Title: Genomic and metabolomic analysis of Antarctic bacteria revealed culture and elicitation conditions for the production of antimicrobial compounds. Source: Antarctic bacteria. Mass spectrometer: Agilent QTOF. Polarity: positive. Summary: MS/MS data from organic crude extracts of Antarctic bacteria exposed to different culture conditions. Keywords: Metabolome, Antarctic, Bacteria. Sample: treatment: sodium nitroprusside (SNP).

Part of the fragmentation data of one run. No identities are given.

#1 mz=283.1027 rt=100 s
140.0677 (83), 169.0709 (53), 172.1268 (272), 213.0406 (110), 256.0146 (57), 265.0851 (46), 266.0879 (73), 266.9924 (355), 267.9904 (82), 283.1011 (999)

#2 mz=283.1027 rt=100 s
115.0336 (264), 121.0611 (345), 150.0860 (286), 167.0543 (648), 185.9744 (242), 251.9541 (254), 265.0891 (999), 266.0878 (224), 266.9887 (821), 267.9878 (356)

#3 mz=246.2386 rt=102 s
57.0670 (999), 58.0600 (166), 70.0630 (550), 76.0254 (138), 106.0791 (180)

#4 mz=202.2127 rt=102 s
56.0537 (521), 57.0268 (942), 57.0680 (554), 58.0681 (391), 59.0309 (528), 77.0337 (514), 91.0510 (999), 105.0633 (648), 144.0751 (477), 189.1065 (630)

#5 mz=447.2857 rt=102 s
132.9814 (35), 160.0329 (78), 242.1266 (26), 286.0964 (38), 296.1239 (40), 429.7306 (43), 431.1398 (123), 433.1327 (35), 433.5214 (34), 447.2902 (999)

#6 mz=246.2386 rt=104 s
88.0706 (44), 98.9790 (36), 119.0857 (90), 134.0549 (50), 160.0322 (101), 162.0849 (57), 222.1681 (54), 228.0608 (50), 243.0943 (36), 246.2406 (999)

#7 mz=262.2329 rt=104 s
104.0633 (70), 161.0374 (150), 168.0919 (75), 177.1580 (124), 194.0836 (74), 217.1182 (81), 223.0549 (185), 245.0607 (251), 246.1411 (120), 262.2357 (999)

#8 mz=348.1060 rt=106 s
108.0361 (121), 126.0443 (200), 127.0500 (46), 182.0520 (999), 183.0538 (110), 223.0494 (235)

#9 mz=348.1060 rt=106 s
108.0344 (496), 109.0392 (67), 109.0536 (63), 126.0420 (162), 182.0519 (999), 183.0531 (151), 207.0210 (345), 223.0529 (270), 224.0483 (88), 225.0531 (94)

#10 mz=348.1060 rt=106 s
75.0168 (171), 80.0383 (86), 108.0356 (999), 149.0334 (64), 169.0753 (62), 182.0504 (452), 183.0538 (89), 190.9901 (71), 207.0198 (481), 209.0180 (98)

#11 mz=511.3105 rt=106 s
123.1055 (390), 229.1455 (269), 404.2047 (357), 420.2012 (461), 422.2215 (835), 475.2518 (409), 476.2423 (354), 493.2555 (521), 495.2726 (342), 511.3104 (999)

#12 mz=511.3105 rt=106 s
74.0508 (999), 75.0443 (281), 81.0601 (533), 83.0396 (352), 83.0771 (301), 107.0371 (328), 126.0055 (563), 138.0441 (651), 180.0555 (295), 183.0712 (420)

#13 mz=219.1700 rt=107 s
81.0664 (168), 83.0805 (215), 105.0670 (207), 121.0986 (202), 161.0869 (149), 162.1300 (159), 203.1391 (817), 204.1402 (184), 207.0211 (170), 219.1696 (999)

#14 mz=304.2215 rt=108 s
85.0606 (210), 123.1120 (195), 141.1205 (245), 167.1397 (206), 248.1005 (420), 278.1407 (194), 279.0802 (229), 290.0829 (206), 290.1288 (254), 304.2216 (999)

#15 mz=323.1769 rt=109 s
87.0399 (56), 111.0416 (49), 135.0740 (78), 143.0658 (91), 155.0923 (46), 271.0880 (49), 280.1243 (59), 288.1965 (49), 305.0842 (56), 323.1810 (999)

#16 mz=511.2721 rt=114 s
130.0677 (37), 157.0633 (47), 422.2306 (62), 475.2614 (45), 476.2601 (53), 493.2671 (326), 494.2764 (102), 495.2819 (79), 496.2836 (47), 511.2793 (999)

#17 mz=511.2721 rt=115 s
160.0323 (43), 169.0999 (51), 420.2148 (39), 439.2274 (45), 475.2523 (54), 477.2642 (37), 493.2668 (270), 494.2697 (73), 495.2800 (172), 511.2771 (999)

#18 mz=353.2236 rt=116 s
73.0455 (792), 95.0602 (999), 114.9946 (694), 122.0244 (813), 123.1121 (545), 161.0788 (759), 173.1138 (736), 191.0843 (553), 207.1159 (630), 210.9994 (741)

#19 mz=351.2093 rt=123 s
73.0639 (999), 96.0639 (456), 206.1151 (550), 212.1010 (285), 223.1164 (354), 256.2030 (249), 293.1316 (284), 305.1591 (379), 305.2723 (393), 315.2344 (290)

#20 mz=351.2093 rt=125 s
136.0791 (236), 137.1076 (471), 219.1768 (903), 223.0974 (999), 224.0981 (385), 336.1989 (358), 347.8695 (251)

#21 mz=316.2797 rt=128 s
87.0418 (102), 127.0971 (17), 212.2423 (15), 230.2515 (7), 256.2601 (59), 257.2597 (40), 314.3281 (7), 316.2819 (999)

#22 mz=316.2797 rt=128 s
87.0421 (999), 88.0435 (117), 88.0759 (52), 150.1131 (46), 185.1281 (43), 256.2613 (624), 257.2628 (78), 316.2805 (429)

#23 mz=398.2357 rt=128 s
56.0481 (167), 69.0652 (178), 121.0262 (176), 143.1163 (140), 159.0766 (156), 162.0899 (523), 205.0949 (330), 223.1021 (181), 235.0933 (204), 398.2350 (999)

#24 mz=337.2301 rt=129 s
125.0949 (73), 140.1094 (35), 203.0637 (284), 268.0526 (26), 294.1454 (25), 304.1383 (21), 322.1441 (79), 337.2336 (999)

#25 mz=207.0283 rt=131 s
73.0477 (114), 96.0509 (59), 97.0635 (42), 109.0659 (41), 175.9744 (50), 189.0175 (45), 190.9991 (973), 192.0023 (161), 192.9948 (117), 207.0320 (999)

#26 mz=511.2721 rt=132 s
149.1290 (43), 422.2318 (55), 443.1096 (50), 459.2619 (39), 476.2513 (58), 477.2559 (43), 493.2704 (210), 494.2721 (96), 495.2820 (104), 511.2781 (999)

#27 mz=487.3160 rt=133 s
154.0900 (293), 178.1015 (208), 192.1021 (156), 247.0872 (999), 248.0842 (416), 284.1616 (364), 432.3974 (327), 445.2900 (194), 448.0891 (250), 475.0166 (359)

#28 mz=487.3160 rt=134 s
75.0240 (73), 135.0765 (83), 158.0661 (84), 174.0920 (85), 219.0887 (76), 220.0735 (79), 247.0867 (999), 248.0929 (233), 272.1620 (78), 487.3203 (229)

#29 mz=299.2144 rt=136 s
157.0486 (130), 203.0536 (152), 282.1072 (100), 282.2744 (999), 283.0469 (153), 283.2793 (108), 285.0546 (102)

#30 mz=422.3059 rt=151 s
71.0832 (940), 88.0760 (574), 102.0902 (826), 224.9152 (285), 256.2617 (999), 379.3092 (348), 396.0691 (379)

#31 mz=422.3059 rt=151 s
88.0781 (48), 256.2632 (498), 257.2638 (95), 406.3701 (21), 422.3109 (999)

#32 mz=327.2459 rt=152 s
327.2739 (999)

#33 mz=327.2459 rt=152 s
88.0929 (999)

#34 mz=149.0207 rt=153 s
65.0528 (567), 93.0528 (506), 121.0467 (999), 131.0683 (102), 132.0614 (218)

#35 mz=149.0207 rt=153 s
65.0544 (999), 66.0593 (75), 93.0521 (943), 121.0481 (229)

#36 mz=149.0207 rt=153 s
55.0706 (361), 65.0551 (999), 67.0712 (301), 77.0538 (72)

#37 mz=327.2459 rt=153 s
89.0808 (452), 106.1141 (112), 133.0668 (171), 185.0775 (637), 268.3154 (999), 310.3248 (133), 312.3727 (170)

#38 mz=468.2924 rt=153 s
207.0478 (223), 228.2527 (999), 229.2362 (267), 246.1719 (352), 273.2566 (228), 283.2057 (396), 312.1909 (215), 323.1468 (231), 451.3778 (444), 452.3955 (441)

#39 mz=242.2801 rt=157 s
57.0702 (999), 65.0369 (92), 69.0719 (73), 71.0834 (287), 81.0662 (109), 83.0490 (136), 109.0959 (84), 133.0227 (240), 145.0610 (76), 174.0855 (51)

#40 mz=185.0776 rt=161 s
68.9987 (999), 69.9981 (208), 91.0542 (127), 104.0558 (83), 143.0726 (86), 173.2195 (55)

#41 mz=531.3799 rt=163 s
59.0472 (25), 86.0954 (19), 151.1458 (30), 255.1064 (29), 284.1383 (11), 314.3366 (47), 421.1735 (14), 473.3865 (19), 515.2448 (25), 531.3862 (999)

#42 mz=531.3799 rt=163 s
120.0384 (32), 220.1710 (47), 408.2665 (51), 419.2400 (55), 434.2316 (64), 441.1829 (71), 471.2527 (38), 490.2893 (58), 490.5617 (97), 531.3845 (999)

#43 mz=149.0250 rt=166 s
65.0414 (999), 81.0402 (212), 93.0381 (355), 94.0416 (180), 117.0736 (56), 122.0390 (113), 149.0247 (277)

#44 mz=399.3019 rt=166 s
90.0686 (653), 266.2673 (246), 296.2920 (999)

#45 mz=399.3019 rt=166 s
55.0564 (970), 87.0484 (999), 283.2651 (169), 287.0843 (470), 291.1878 (414), 296.2961 (215), 297.3175 (684), 338.3351 (435), 342.3095 (546), 355.3465 (283)

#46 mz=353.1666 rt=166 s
90.9839 (774), 118.0900 (338), 156.1775 (270), 190.0241 (342), 226.9545 (318), 271.1140 (910), 272.1059 (999), 273.0986 (601), 298.2394 (390), 324.1949 (505)

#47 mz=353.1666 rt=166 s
73.0521 (513), 171.0114 (179), 189.0190 (999), 190.0231 (393), 191.0181 (144), 271.0959 (311), 272.1064 (185), 294.3116 (195), 308.2962 (151), 336.3268 (287)

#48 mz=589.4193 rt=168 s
111.0776 (104), 177.1106 (37), 191.0788 (29), 251.1587 (46), 325.2915 (36), 335.2720 (35), 405.3232 (39), 422.1325 (49), 480.2796 (39), 589.4261 (999)

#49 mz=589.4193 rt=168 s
169.0437 (53), 223.0592 (42), 305.0919 (37), 375.1801 (65), 406.2022 (45), 555.2356 (76), 555.2605 (40), 559.2593 (86), 560.2536 (39), 589.4261 (999)

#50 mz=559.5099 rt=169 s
69.0693 (144), 81.0697 (156), 176.1405 (95), 185.0925 (116), 209.1072 (112), 210.1808 (87), 238.0815 (106), 319.1154 (101), 545.4377 (109), 559.5162 (999)

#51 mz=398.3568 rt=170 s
87.0440 (79), 117.0519 (19), 296.2925 (18), 326.2002 (13), 338.3412 (59), 371.1365 (11), 381.2974 (19), 382.3036 (28), 382.3921 (9), 398.3622 (999)

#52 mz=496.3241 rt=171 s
88.0736 (100), 207.0278 (43), 256.2637 (999), 257.2666 (142), 274.2769 (58), 330.2782 (64)

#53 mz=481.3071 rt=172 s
101.0977 (47), 106.0720 (57), 133.0867 (43), 365.2665 (29), 366.2707 (107), 421.2906 (444), 422.2885 (67), 423.2930 (67), 451.2437 (57), 481.3129 (999)

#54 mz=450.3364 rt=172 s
88.0732 (509), 101.9919 (320), 133.0827 (445), 212.2330 (999), 242.1637 (284), 285.2948 (956), 359.1863 (391), 406.3123 (587), 435.3708 (515), 447.7653 (420)

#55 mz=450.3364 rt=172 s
152.1404 (153), 212.2368 (539), 230.2440 (76), 284.2935 (649), 285.2932 (177), 286.2517 (86), 360.3190 (88), 434.2596 (129), 436.2857 (102), 450.3427 (999)

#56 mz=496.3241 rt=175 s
87.0436 (54), 102.0868 (83), 184.2052 (37), 256.2606 (770), 257.2635 (117), 258.2274 (42), 285.2593 (41), 377.1520 (51), 478.2671 (38), 496.3291 (999)

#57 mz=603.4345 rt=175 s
130.9926 (197), 465.1100 (131), 519.2553 (258), 547.3527 (105), 601.0117 (15), 603.4397 (999)

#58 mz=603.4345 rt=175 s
219.0883 (100), 221.1451 (129), 231.1444 (141), 234.1413 (154), 266.1036 (184), 383.0442 (160), 480.2966 (153), 547.4013 (99), 588.3549 (121), 603.4407 (999)

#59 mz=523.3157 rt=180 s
57.0714 (95), 113.0164 (59), 150.0504 (61), 177.0836 (39), 286.2790 (112), 463.3134 (86), 489.3193 (24), 507.4322 (99), 507.4579 (37), 523.3199 (999)

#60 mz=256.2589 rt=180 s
57.0712 (89), 60.0426 (146), 200.0966 (87), 256.2618 (999)

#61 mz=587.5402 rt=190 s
399.3192 (999)

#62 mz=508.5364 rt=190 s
89.0561 (22), 101.0999 (13), 127.1511 (15), 192.1115 (16), 197.0897 (18), 284.2924 (19), 300.3003 (27), 420.2031 (16), 458.2246 (15), 508.5435 (999)

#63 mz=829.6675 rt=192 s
504.1207 (15), 555.4225 (37), 570.4271 (8), 611.3510 (23), 758.4727 (12), 824.9673 (6), 825.6229 (12), 827.1955 (10), 829.6772 (999)

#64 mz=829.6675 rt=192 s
163.0734 (26), 173.1176 (24), 191.0483 (29), 249.1445 (29), 463.3143 (13), 473.2657 (13), 573.8817 (16), 576.2975 (36), 637.5107 (27), 829.6736 (999)

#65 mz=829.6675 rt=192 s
59.0486 (41), 144.0772 (61), 176.1302 (43), 195.0991 (27), 281.1457 (39), 282.1277 (30), 292.1291 (47), 556.4168 (54), 577.3438 (29), 829.6755 (999)

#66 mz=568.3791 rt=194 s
102.0925 (10), 212.2385 (7), 223.0660 (10), 256.2643 (50), 257.2620 (23), 274.2664 (13), 478.3203 (8), 539.6929 (14), 550.3781 (8), 568.3852 (999)

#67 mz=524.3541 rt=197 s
107.0863 (12), 145.8777 (7), 199.1733 (11), 223.0589 (16), 231.2496 (8), 284.2894 (71), 285.2955 (20), 302.2853 (11), 520.7146 (20), 524.3619 (999)

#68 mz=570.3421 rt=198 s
57.0685 (21), 256.2688 (46), 257.2615 (36), 258.2672 (13), 281.0542 (25), 297.0710 (21), 316.2473 (32), 465.7516 (8), 538.4019 (8), 570.3505 (999)

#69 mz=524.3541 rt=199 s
57.0711 (32), 102.0862 (13), 223.0675 (6), 284.2957 (47), 285.2982 (55), 286.2579 (7), 483.4006 (8), 521.4759 (10), 524.3575 (999)

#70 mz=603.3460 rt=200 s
250.1666 (29), 287.1073 (46), 343.0863 (22), 377.3312 (67), 386.8400 (22), 393.2903 (31), 501.3424 (41), 529.3026 (33), 599.9937 (31), 603.3520 (999)

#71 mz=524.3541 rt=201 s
70.0659 (64), 88.0733 (8), 258.1079 (10), 259.1662 (10), 281.0407 (6), 284.2955 (60), 285.2917 (10), 286.2935 (13), 494.3703 (11), 524.3619 (999)

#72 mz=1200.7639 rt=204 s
1200.7821 (999)

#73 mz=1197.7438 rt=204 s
160.8090 (43), 219.1671 (68), 984.8378 (27), 1192.1165 (27), 1192.2620 (30), 1192.3157 (34), 1192.4478 (32), 1192.7555 (30), 1192.9135 (44), 1197.7528 (999)

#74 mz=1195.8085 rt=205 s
500.2232 (15), 564.2195 (39), 620.2938 (29), 729.3019 (21), 732.4008 (38), 786.3419 (40), 843.4191 (21), 897.4622 (24), 898.5011 (15), 1195.8220 (999)

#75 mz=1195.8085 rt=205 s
163.1053 (55), 177.1213 (42), 564.2221 (82), 620.2960 (57), 677.3466 (64), 732.4179 (103), 841.3875 (46), 842.4091 (70), 898.4910 (63), 1195.8195 (999)

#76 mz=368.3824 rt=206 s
102.1001 (16), 149.0432 (18), 266.9967 (14), 324.3224 (40), 355.0708 (106), 355.0957 (12), 356.0524 (21), 358.9818 (26), 368.3853 (999)

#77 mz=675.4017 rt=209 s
162.0562 (9), 183.1137 (17), 265.0547 (7), 365.2580 (10), 413.0716 (8), 536.3410 (11), 603.4459 (7), 659.1754 (14), 671.6166 (8), 675.4114 (999)

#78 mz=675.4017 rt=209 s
59.0595 (32), 117.0890 (35), 256.2585 (44), 261.0849 (32), 291.1080 (31), 308.2892 (38), 392.1579 (38), 396.3377 (28), 397.1667 (32), 675.4095 (999)

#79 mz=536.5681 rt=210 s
147.0646 (43), 281.0484 (164), 282.0467 (118), 503.1082 (61), 504.1121 (81), 505.0999 (56), 519.1369 (86), 520.1318 (65), 521.1378 (46), 536.5741 (999)

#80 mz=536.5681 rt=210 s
73.0465 (47), 147.0644 (104), 281.0497 (423), 282.0486 (128), 283.0493 (65), 416.0317 (45), 417.0326 (46), 504.1001 (62), 505.1110 (49), 536.5741 (999)

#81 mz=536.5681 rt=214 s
102.0859 (166), 254.2507 (197), 283.2773 (331), 284.2989 (999), 503.1034 (263), 519.3718 (533), 519.5246 (513), 522.1423 (179), 533.3587 (217)

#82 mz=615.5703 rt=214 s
183.2070 (9), 205.1405 (8), 331.1917 (22), 343.2216 (13), 343.9875 (12), 394.4052 (10), 416.3306 (13), 522.5502 (12), 613.9387 (6), 615.5770 (999)

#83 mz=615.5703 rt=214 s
87.0422 (58), 133.0833 (16), 223.0618 (19), 331.1854 (51), 332.1821 (18), 376.2577 (25), 377.2505 (14), 586.4343 (26), 612.9410 (12), 615.5778 (999)

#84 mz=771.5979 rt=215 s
83.0837 (127), 179.1836 (79), 356.0615 (21), 359.2645 (62), 416.0592 (39), 501.8864 (22), 549.0178 (30), 637.8655 (73), 768.0151 (27), 771.6047 (999)

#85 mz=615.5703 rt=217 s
81.0670 (16), 88.0453 (28), 147.1162 (11), 243.9386 (9), 286.1471 (10), 326.7530 (12), 456.3737 (9), 599.5176 (12), 611.6879 (9), 615.5787 (999)

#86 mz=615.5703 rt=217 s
81.0297 (28), 87.0426 (16), 177.1091 (20), 235.1762 (7), 281.2433 (15), 309.2748 (25), 331.1869 (26), 376.2603 (15), 599.5198 (14), 615.5786 (999)

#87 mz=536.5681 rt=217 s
57.0689 (23), 87.0411 (18), 265.9569 (29), 282.2821 (16), 290.1915 (19), 324.9422 (18), 401.9399 (18), 410.6664 (29), 446.4139 (15), 536.5735 (999)

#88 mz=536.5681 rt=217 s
60.0493 (27), 104.9924 (24), 123.0403 (34), 262.2543 (26), 282.2750 (28), 284.2899 (24), 299.3016 (130), 309.2755 (74), 341.0259 (29), 536.5734 (999)

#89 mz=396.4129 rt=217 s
60.0475 (6), 192.1274 (13), 284.1040 (14), 340.3615 (17), 341.3463 (16), 396.4187 (999)

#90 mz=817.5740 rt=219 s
159.1376 (20), 371.1046 (28), 549.2870 (26), 563.5361 (26), 632.4578 (22), 661.4854 (25), 672.5046 (21), 718.4957 (26), 785.5738 (20), 817.5813 (999)

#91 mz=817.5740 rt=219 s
173.0789 (51), 201.1249 (31), 343.2579 (70), 398.1717 (48), 436.2721 (41), 440.9441 (34), 549.3527 (34), 562.3432 (39), 707.4516 (35), 817.5824 (999)

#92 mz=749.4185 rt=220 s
87.0425 (21), 161.0367 (19), 190.1236 (11), 336.1072 (11), 405.3096 (12), 477.2763 (10), 479.9315 (15), 515.4727 (20), 717.5014 (11), 749.4275 (999)

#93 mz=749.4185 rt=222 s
78.9798 (8), 86.0983 (13), 99.0799 (9), 417.0940 (18), 589.5174 (24), 642.0815 (7), 674.1010 (13), 683.9042 (9), 747.2780 (57), 749.4282 (999)

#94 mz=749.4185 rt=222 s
74.0929 (51), 86.0960 (81), 87.1025 (29), 160.1025 (25), 255.2265 (40), 257.2542 (23), 443.3466 (23), 717.9642 (40), 742.0031 (44), 749.4250 (999)

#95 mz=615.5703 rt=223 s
123.0781 (18), 222.0773 (26), 225.0814 (31), 358.0522 (35), 376.1000 (25), 376.2625 (17), 392.4696 (17), 582.1135 (31), 591.4301 (18), 615.5762 (999)

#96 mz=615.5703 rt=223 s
73.0470 (722), 147.0701 (442), 227.0679 (356), 265.9515 (599), 285.0400 (334), 357.0598 (999), 358.0621 (679), 359.0617 (944), 360.0723 (609), 453.9171 (394)

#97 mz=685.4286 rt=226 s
685.4382 (999)

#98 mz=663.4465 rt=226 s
57.0694 (157), 383.1369 (151), 384.1392 (52), 439.2028 (647), 440.2038 (106), 495.2681 (999), 496.2662 (413), 497.2690 (73), 551.3289 (187), 552.3381 (89)

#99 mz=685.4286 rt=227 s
685.3624 (10), 685.4374 (999)

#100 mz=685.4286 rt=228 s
685.4389 (999)
